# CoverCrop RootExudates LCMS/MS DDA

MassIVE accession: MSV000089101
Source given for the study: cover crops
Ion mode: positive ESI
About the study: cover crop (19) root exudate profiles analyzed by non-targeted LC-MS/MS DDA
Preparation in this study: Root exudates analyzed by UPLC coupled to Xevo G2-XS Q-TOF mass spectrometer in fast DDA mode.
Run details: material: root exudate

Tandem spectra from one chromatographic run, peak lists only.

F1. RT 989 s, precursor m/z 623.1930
216.9210,46
216.9291,67
368.8815,100
402.1054,46
563.3737,56

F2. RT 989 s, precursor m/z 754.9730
177.1121,34
270.9778,55
297.9824,35
316.0736,38
319.1578,28
371.1811,32
423.9572,37
455.0071,25
499.8854,25
533.8806,28
599.6436,34
621.4475,100
655.5059,37
732.8841,76
733.5278,34
747.4139,30
747.6410,37
754.9710,54

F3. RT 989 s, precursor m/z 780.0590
183.0638,25
226.9585,26
302.9055,25
422.8848,29
439.8663,32
456.2775,35
481.1953,29
525.8577,28
532.8835,26
585.8357,26
589.4485,33
599.9220,60
621.4362,36
673.4263,29
687.0704,57
693.9402,37
707.2292,36
735.0798,40
739.0193,37
757.5577,65
757.8795,31
765.7299,25
766.2682,100
770.7236,74

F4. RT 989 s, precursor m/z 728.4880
189.0475,4
339.0121,7
371.8929,5
372.9913,7
377.2524,6
387.0350,5
440.1522,5
454.2684,4
456.9271,4
470.9214,4
478.9920,4
538.5028,5
540.9786,4
576.1399,5
616.1278,6
639.4115,12
658.4282,10
677.2916,7
706.1471,44
706.1736,7
706.4640,29
706.4967,77
706.8170,90
707.1192,4
707.2103,24
707.5314,7
709.8422,4
710.9636,6
712.9579,4
728.4825,100

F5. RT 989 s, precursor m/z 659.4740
159.1246,37
192.9442,48
217.0827,38
260.9170,25
271.1122,25
357.1480,25
371.0614,25
388.9539,34
394.9876,25
396.9065,28
439.8826,34
460.8900,30
466.3072,25
551.6942,28
576.9998,63
578.9467,100
636.3903,34
645.1036,30
647.2117,42
655.9843,38

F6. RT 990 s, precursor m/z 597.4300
74.0964,42
90.9808,49
107.9604,39
191.0580,39
215.0307,27
216.9250,28
227.9536,30
268.9587,42
275.0362,27
281.0326,28
283.0956,33
303.0312,33
325.0911,31
337.0770,100
530.1729,39
561.3817,31
576.0315,60
580.5944,33
583.6348,51

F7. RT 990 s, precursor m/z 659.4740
219.1395,42
287.0136,100
314.9983,46
461.2636,31
479.2555,32
483.9880,28
507.0395,29
516.9731,31
569.0298,28
572.2775,31
577.8966,52
613.1774,28
619.5182,40
632.4117,57
641.9292,42

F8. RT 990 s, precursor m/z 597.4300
105.0677,49
181.9536,36
200.9528,42
226.9472,40
238.9940,42
256.9971,100
259.1232,72
266.9887,45
283.2382,38
326.9531,40
342.9405,53
348.9942,55
417.1137,38
545.3956,38
548.9012,51

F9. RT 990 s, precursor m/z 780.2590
218.9224,5
351.2233,12
390.9566,6
439.8634,6
440.8818,6
520.9496,6
531.0262,9
594.1963,8
599.0620,6
599.3870,11
623.9276,6
649.9023,5
685.6257,6
697.9631,5
706.9468,5
713.9141,17
714.8076,9
716.1017,11
746.7698,10
761.5399,6
780.2654,100

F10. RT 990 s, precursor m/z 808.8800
379.9161,2
430.9158,2
461.0293,1
461.0731,1
478.9090,1
492.5467,2
536.9518,2
538.8214,2
558.9639,5
594.1130,1
605.8022,1
626.5020,1
646.4376,4
681.6840,1
685.7203,2
687.4863,3
695.3368,2
782.7079,2
783.1689,2
788.8485,2
791.7673,9
797.6899,1
808.8834,100

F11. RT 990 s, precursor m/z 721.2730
243.9380,23
336.2210,23
348.9914,25
380.9065,35
388.0871,35
403.0613,36
491.8606,23
500.9073,25
517.0219,48
518.0399,30
545.3643,71
561.8942,25
572.9539,43
641.8221,35
647.4879,23
686.2466,71
696.3245,23
701.1479,31
701.4632,23
701.7809,31
710.4965,100

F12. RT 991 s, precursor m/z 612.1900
204.9792,54
234.1219,60
278.9555,100
323.9425,36
341.1383,36
418.0297,38
562.7045,38
594.6793,58
597.3846,50

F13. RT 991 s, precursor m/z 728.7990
131.1620,6
226.9524,4
287.1624,4
387.8603,7
388.9372,4
395.1079,4
482.3227,4
535.1247,4
543.2575,5
582.8347,6
646.9541,4
646.9750,4
670.8505,4
684.3250,4
705.5782,4
706.0478,4
706.1411,71
706.4802,100
706.5570,4
706.8122,66
707.1587,44
707.3928,7
713.7646,18

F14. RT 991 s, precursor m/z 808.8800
115.0729,3
137.9714,7
174.9530,2
369.0528,2
401.1682,2
439.1526,2
559.0460,2
580.5389,2
604.0834,3
622.4110,3
631.0338,3
649.4136,3
707.7403,3
720.4877,2
748.5632,2
768.5202,3
775.5449,3
791.5089,3
792.7105,5
793.9778,2
794.2853,5
808.8817,100

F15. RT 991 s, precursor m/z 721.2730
218.9142,46
227.9491,39
227.9567,44
263.0783,41
296.9973,100
365.0152,57
395.1287,57
448.9162,39
509.8036,63
589.7283,46
595.2473,44
690.1730,41
699.3187,39
707.2075,81

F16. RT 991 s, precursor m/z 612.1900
201.0825,48
207.0427,48
241.9979,43
245.1269,82
256.9611,75
297.0349,45
315.1852,68
341.0986,61
343.1294,45
403.1691,95
452.1406,55
459.0661,61
487.2334,55
499.7232,45
549.9698,70
571.3789,55
589.4006,57
599.8041,100

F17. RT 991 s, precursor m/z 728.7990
156.9974,6
175.9530,5
216.9250,4
311.1412,9
352.8954,4
372.9885,4
464.9358,4
525.0074,4
531.3704,8
576.9459,4
594.8860,4
663.2853,7
688.4444,5
706.1539,93
706.1805,32
706.4839,100
706.8113,38
706.8398,49
707.1390,20
707.1690,8
707.3421,5
707.4733,11
711.2349,11
713.9859,6
715.8464,5
717.2867,6
719.9073,4

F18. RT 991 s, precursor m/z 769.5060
226.9527,5
226.9608,4
294.9348,5
344.8889,7
362.9297,53
378.9113,5
411.1649,5
422.8833,5
430.9151,100
437.8818,14
467.9456,5
473.0171,6
498.9145,16
502.6573,6
566.8641,5
566.8856,11
588.8416,6
634.2166,5
682.5037,9
693.4474,15
695.4797,5
720.4802,5
723.8987,5
753.7448,8
754.2390,7
754.2577,9
754.7249,5
754.9894,10
764.3716,5

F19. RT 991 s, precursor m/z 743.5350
243.9631,22
326.0270,22
362.9273,14
472.9016,15
488.8683,17
540.3625,30
540.8460,14
540.9924,25
566.5961,19
583.8770,16
608.9835,44
676.9295,20
701.4286,15
708.3052,15
709.7427,16
711.1263,16
712.4454,22
720.8177,49
721.1516,65
722.2282,20
722.4870,25
726.4718,18
727.0176,15
727.4548,23
727.6767,20
727.8546,14
728.2443,30
731.6838,25
736.2416,20
743.5245,100

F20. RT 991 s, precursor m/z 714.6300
140.1579,6
211.1134,5
313.0178,4
376.3360,6
426.8787,3
485.6730,5
510.9057,3
565.2682,3
565.4725,3
569.3402,4
619.5605,5
630.3195,4
679.6353,5
682.2815,4
685.7307,7
701.1757,8
714.6380,100

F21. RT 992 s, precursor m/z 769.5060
128.9568,4
218.9214,3
226.9400,3
226.9518,19
226.9624,4
294.9397,4
352.9062,3
362.9265,20
362.9399,6
385.1242,3
429.8375,7
430.9186,53
499.0274,3
507.8655,3
518.0098,3
582.8815,4
609.9410,3
616.9600,3
617.3604,3
649.9550,3
650.5059,3
665.2000,6
713.6686,4
728.9163,4
729.8806,3
732.9462,3
739.2744,6
746.4778,4
749.4998,3
769.5110,100

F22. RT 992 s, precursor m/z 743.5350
226.9514,20
301.8979,19
353.0535,17
395.3574,24
404.9454,20
420.8669,27
420.8873,22
420.9356,23
443.6940,25
516.2407,27
548.8231,20
580.5726,37
581.1395,46
637.9139,34
663.0723,18
678.8460,27
702.9396,20
709.3851,19
713.9474,22
715.4532,20
720.8190,22
721.1599,22
721.8133,17
721.8742,28
721.9844,27
722.2324,23
722.9670,23
726.4605,25
727.9761,27
728.2302,51
728.4845,49
731.0560,27
732.2248,31
735.4843,23
743.5361,100

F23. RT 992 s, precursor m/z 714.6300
181.1602,51
216.9257,100
226.9647,56
254.9041,46
360.0565,46
376.3198,95
509.9141,74
565.9505,56
617.4846,51
623.9774,59
647.3995,100
647.9772,97
654.0228,64
655.9103,72
673.5590,69
673.9886,56
682.5040,46
692.4263,56
692.7941,64
698.4653,62
711.5564,62
712.5527,95

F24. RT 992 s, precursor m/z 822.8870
226.9524,4
289.1026,4
353.1396,10
362.9190,5
376.6991,4
398.1369,4
414.9363,5
418.1967,4
422.8751,4
430.9036,5
442.4599,6
465.8958,7
482.1368,4
482.9295,4
498.9043,18
620.0031,6
655.4041,5
656.9515,4
671.0807,4
682.9761,5
686.9684,7
718.2221,5
740.9123,4
750.9059,13
769.4987,6
789.5565,4
794.5162,7
795.7849,5
800.5754,9
801.5837,4
805.1925,6
805.2972,4
807.3094,4
808.2731,4
818.9451,6
822.8883,100

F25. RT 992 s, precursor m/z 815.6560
60.0588,1
221.0811,1
226.9524,1
243.9529,1
245.7907,1
299.0144,2
391.0840,3
452.8422,1
476.9276,1
498.9934,1
533.6260,2
542.9905,2
611.8914,1
617.5071,1
640.4102,2
642.4095,1
673.4280,1
699.4471,5
703.1431,1
707.8293,2
749.2404,1
784.4840,2
789.2307,3
794.0988,1
804.8624,1
815.6602,100

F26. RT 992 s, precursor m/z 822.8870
185.0817,7
288.9123,7
305.9111,7
357.9166,7
382.2857,8
409.9141,11
414.9677,19
430.9141,27
430.9282,10
498.9016,9
520.9387,7
534.8735,7
538.8844,9
570.9475,10
573.9178,9
602.8488,9
618.8462,8
618.8947,7
634.8199,9
634.8712,7
640.7946,10
641.7750,7
687.1317,7
687.7683,8
695.4296,7
700.7234,28
702.1835,8
712.4500,7
736.5063,15
808.5204,12
808.5759,12
808.7189,11
813.3181,10
818.0424,9
822.8909,100

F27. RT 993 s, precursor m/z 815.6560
124.0887,3
158.9719,3
176.9327,3
226.9540,4
226.9624,4
247.1665,3
248.1707,6
257.0372,3
272.9445,3
288.9315,3
324.8702,3
362.9322,15
408.9156,14
416.0304,3
422.8923,5
423.8912,3
424.8942,14
430.9018,3
430.9225,13
431.9395,7
474.9489,6
476.9008,5
500.8718,3
544.8947,4
544.9139,4
591.1778,8
591.8659,3
598.3762,3
620.4114,5
633.8626,5
648.3452,3
650.8268,5
729.4537,4
800.6756,3
801.5494,3
815.6617,100

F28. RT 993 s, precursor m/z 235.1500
85.9518,5
93.0751,16
96.0802,9
98.9854,14
107.0911,13
108.0649,9
108.0720,8
108.0832,45
110.1006,47
117.0709,5
119.0849,21
122.9722,5
124.0878,100
124.0963,25
125.0787,5
129.0716,6
134.0955,5
134.8982,6
134.9039,6
140.1041,6
144.1019,5
148.0983,9
149.0450,10
149.0832,9
149.0979,6
150.1269,5
152.9008,6
159.1148,12
161.1259,5
174.8813,5
175.9290,5
176.1426,62
177.1941,9
193.1420,5
198.1329,6
207.0745,5

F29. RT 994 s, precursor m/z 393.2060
157.0730,6
197.8986,4
218.9016,10
224.9832,5
226.9425,4
231.0437,20
232.9691,14
234.8450,4
264.1315,4
267.3316,5
267.9019,5
269.1353,12
270.3376,5
274.1101,9
276.9940,5
279.8314,7
280.8302,5
282.8725,22
282.8884,4
283.3456,4
290.8457,4
291.8339,5
292.3190,4
295.3653,5
301.8181,4
310.8725,58
311.8276,18
312.8466,25
320.8464,7
322.8598,5
323.3615,5
334.8519,16
335.8284,5
335.8443,9
346.2335,4
393.2086,100

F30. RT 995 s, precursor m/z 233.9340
83.0625,7
93.0717,13
102.9523,10
105.1418,8
106.9542,7
107.0551,7
107.9599,6
108.0828,36
109.9317,7
110.0707,7
110.0994,8
110.9205,7
110.9773,8
115.0551,7
118.9349,10
124.0841,8
124.0913,7
124.1063,8
128.0596,7
129.0744,7
133.8930,6
134.8928,71
143.8903,7
143.9085,8
146.9700,6
148.0862,11
150.9428,8
151.9048,18
152.9051,100
159.1118,6
159.1195,6
175.9214,41
176.1433,10
193.9433,18
205.0879,8
217.1458,9
